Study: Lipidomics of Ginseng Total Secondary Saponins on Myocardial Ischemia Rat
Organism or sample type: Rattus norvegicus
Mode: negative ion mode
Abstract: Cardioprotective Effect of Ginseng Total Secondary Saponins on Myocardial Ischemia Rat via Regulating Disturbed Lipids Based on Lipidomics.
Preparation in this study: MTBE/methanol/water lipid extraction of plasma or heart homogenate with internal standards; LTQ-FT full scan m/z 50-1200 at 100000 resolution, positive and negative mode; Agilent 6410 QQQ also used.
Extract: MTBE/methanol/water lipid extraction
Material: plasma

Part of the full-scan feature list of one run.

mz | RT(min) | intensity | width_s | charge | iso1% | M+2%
723.503 | 3.29 | 2.5e4 | 5 | 1 | 38 | -
836.588 | 3.40 | 2.8e4 | 7 | 1 | 47 | -
456.237 | 4.84 | 2.0e4 | 5 | 1 | 29 | -
740.493 | 4.84 | 9.2e3 | 3 | - | - | -
867.476 | 4.99 | 1.3e5 | 4 | 1 | 41 | -
713.474 | 4.99 | 2.6e4 | 5 | 1 | 36 | 33
524.225 | 4.99 | 2.6e4 | 5 | - | - | -
740.493 | 4.99 | 2.1e4 | 7 | 1 | 41 | -
935.465 | 4.99 | 1.7e4 | 3 | - | - | -
826.559 | 4.99 | 1.4e4 | 5 | 1 | 42 | 23
818.520 | 4.99 | 1.3e4 | 3 | - | - | -
456.237 | 5.01 | 1.7e5 | 3 | 1 | 26 | -
853.578 | 5.01 | 1.1e4 | 7 | - | - | -
512.300 | 6.99 | 3.0e4 | 7 | 1 | 18 | -
586.316 | 7.12 | 2.8e4 | 7 | 1 | 33 | -
538.316 | 7.12 | 1.8e4 | 7 | - | - | -
562.316 | 7.21 | 2.2e4 | 5 | 1 | 29 | -
538.316 | 7.32 | 1.4e5 | 8 | 1 | 28 | 2
606.303 | 7.32 | 1.6e4 | 8 | 1 | 28 | -
619.290 | 7.36 | 1.5e4 | 8 | 1 | 39 | -
564.332 | 7.49 | 2.3e5 | 7 | 1 | 30 | 5
632.319 | 7.49 | 2.5e4 | 7 | 1 | 29 | -
504.310 | 7.49 | 1.5e4 | 5 | 1 | 29 | -
581.322 | 7.49 | 1.2e4 | 5 | - | - | -
1083.668 | 7.49 | 1.1e4 | 4 | 1 | 67 | -
1107.668 | 7.50 | 1.7e4 | 5 | 1 | 51 | -
741.497 | 7.50 | 1.4e4 | 15 | - | - | -
588.331 | 7.52 | 3.7e5 | 7 | 1 | 32 | 6
605.321 | 7.52 | 1.1e4 | 5 | - | - | -
526.316 | 7.54 | 5.4e4 | 7 | 1 | 25 | 31
853.579 | 7.60 | 1.6e4 | 14 | 1 | 45 | 12
612.331 | 7.61 | 3.5e5 | 5 | 1 | 32 | 5
680.319 | 7.61 | 1.9e4 | 5 | 1 | 29 | -
552.310 | 7.61 | 9.8e3 | 7 | 1 | 32 | -
632.318 | 7.63 | 4.4e4 | 12 | 1 | 28 | 6
581.321 | 7.65 | 1.3e4 | 12 | 1 | 35 | -
564.309 | 7.65 | 1.1e4 | 4 | 1 | 27 | -
1155.667 | 7.65 | 1.0e4 | 7 | 1 | 55 | -
1083.665 | 7.67 | 1.0e5 | 5 | 1 | 59 | 19
504.310 | 7.67 | 3.0e4 | 7 | 1 | 28 | -
554.302 | 7.67 | 1.2e4 | 6 | 1 | 19 | 25
1151.653 | 7.67 | 9.0e3 | 5 | 1 | 50 | -
588.330 | 7.69 | 1.4e6 | 9 | 1 | 26 | 4
1107.665 | 7.69 | 1.6e5 | 7 | 1 | 64 | 21
723.503 | 7.69 | 4.0e4 | 7 | 1 | 43 | 7
836.588 | 7.69 | 2.2e4 | 10 | 1 | 37 | 12
564.331 | 7.70 | 1.2e6 | 6 | 1 | 24 | 3
1131.665 | 7.70 | 1.2e5 | 6 | 1 | 63 | 24
578.302 | 7.72 | 1.1e4 | 9 | 1 | 40 | 27
656.318 | 7.74 | 4.2e4 | 9 | 1 | 29 | -
528.310 | 7.74 | 2.8e4 | 6 | 1 | 21 | -
588.318 | 7.74 | 2.0e4 | 9 | - | - | -
605.321 | 7.74 | 1.9e4 | 9 | 1 | 33 | -
713.474 | 7.76 | 3.9e4 | 24 | - | - | -
715.471 | 7.76 | 1.2e4 | 32 | - | - | -
564.321 | 7.76 | 1.0e4 | 5 | - | - | -
1019.614 | 7.76 | 9.8e3 | 5 | 1 | 58 | -
826.559 | 7.77 | 2.0e4 | 36 | 1 | 47 | 32
500.279 | 7.77 | 1.9e4 | 5 | - | - | -
496.269 | 7.77 | 1.6e4 | 5 | - | - | -
1026.608 | 7.79 | 1.3e4 | 5 | 1 | 61 | -
1002.607 | 7.79 | 1.3e4 | 4 | 1 | 38 | -
483.274 | 7.81 | 3.5e4 | 7 | 1 | 20 | -
552.331 | 7.83 | 9.4e4 | 4 | 1 | 29 | 3
1059.666 | 7.83 | 2.1e4 | 7 | 1 | 50 | 17
557.321 | 7.85 | 2.3e4 | 8 | 1 | 23 | -
480.310 | 7.85 | 1.6e4 | 8 | 1 | 34 | -
1047.666 | 7.85 | 1.3e4 | 5 | 1 | 55 | -
540.331 | 7.87 | 6.0e5 | 8 | 1 | 24 | 3
1035.666 | 7.87 | 1.2e5 | 5 | 1 | 54 | 16
608.318 | 7.87 | 5.4e4 | 8 | 1 | 26 | 4
1103.654 | 7.87 | 1.1e4 | 5 | 1 | 50 | -
530.303 | 7.87 | 9.8e3 | 4 | - | - | -
590.347 | 7.90 | 1.5e4 | 7 | - | - | -
614.347 | 7.92 | 4.3e4 | 5 | 1 | 33 | -
483.273 | 7.96 | 2.3e5 | 8 | 1 | 26 | 1
809.465 | 7.96 | 1.4e4 | 4 | - | - | -
936.560 | 7.96 | 1.2e4 | 5 | 1 | 48 | -
1003.689 | 7.96 | 9.2e3 | 4 | 1 | 52 | -
967.554 | 7.97 | 2.0e5 | 4 | 1 | 48 | 15
740.493 | 7.97 | 5.1e4 | 20 | 1 | 38 | 8
551.260 | 7.97 | 4.3e4 | 7 | 1 | 27 | -
853.578 | 7.97 | 3.4e4 | 17 | 1 | 38 | 9
989.535 | 7.97 | 2.5e4 | 4 | 1 | 52 | -
483.265 | 7.99 | 1.4e4 | 8 | - | - | -
978.606 | 8.01 | 1.7e5 | 5 | 1 | 50 | 14
1046.594 | 8.01 | 1.3e4 | 5 | 1 | 58 | -
540.311 | 8.05 | 3.0e4 | 8 | 1 | 14 | -
540.322 | 8.05 | 2.5e4 | 8 | 1 | 41 | -
540.316 | 8.05 | 1.9e4 | 10 | 1 | 56 | -
609.321 | 8.05 | 1.7e4 | 14 | - | - | -
540.340 | 8.05 | 1.4e4 | 10 | 1 | 22 | -
540.349 | 8.05 | 1.3e4 | 10 | 1 | 17 | -
540.352 | 8.05 | 1.2e4 | 10 | 1 | 18 | -
540.356 | 8.05 | 1.1e4 | 10 | 1 | 19 | -
540.301 | 8.05 | 1.0e4 | 10 | 1 | 20 | -
540.304 | 8.05 | 1.0e4 | 10 | 1 | 20 | -
540.363 | 8.05 | 9.2e3 | 9 | 1 | 23 | -
530.302 | 8.06 | 1.2e4 | 13 | - | - | -
522.284 | 8.06 | 1.0e4 | 9 | - | - | -
